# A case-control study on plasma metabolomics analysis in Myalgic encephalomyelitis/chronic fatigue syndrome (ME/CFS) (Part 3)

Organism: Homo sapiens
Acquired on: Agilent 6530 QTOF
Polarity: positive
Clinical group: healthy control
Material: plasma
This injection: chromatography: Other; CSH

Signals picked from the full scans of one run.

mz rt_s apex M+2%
237.169 819 2.7e3 -
167.101 819 2.5e3 -
380.278 820 3.8e3 -
324.197 820 2.8e3 -
301.144 821 6.8e3 -
135.083 821 3.5e3 -
217.107 821 2.8e3 -
308.209 822 2.8e3 -
138.124 825 5.3e3 -
218.126 825 2.4e3 -
300.287 825 5.8e3 -
324.202 825 2.5e3 -
258.100 826 5.6e3 -
272.257 826 3.0e3 -
367.265 826 2.4e3 -
136.068 826 2.9e3 -
208.119 826 2.4e3 -
253.232 827 2.9e3 -
167.098 827 3.3e3 -
189.058 827 2.7e3 -
189.110 827 2.4e3 -
255.231 828 3.2e3 -
146.069 829 2.4e3 -
350.301 830 4.0e3 -
226.210 831 3.1e3 -
283.265 831 2.6e3 -
125.088 831 6.8e3 -
167.014 831 4.4e3 -
135.080 832 3.7e3 -
164.115 832 2.4e3 -
218.123 832 2.8e3 -
338.092 832 2.6e3 -
283.260 833 3.0e3 -
272.150 833 2.7e3 -
256.172 834 2.6e3 -
276.198 835 3.9e3 -
324.201 835 2.7e3 -
196.131 838 2.9e3 -
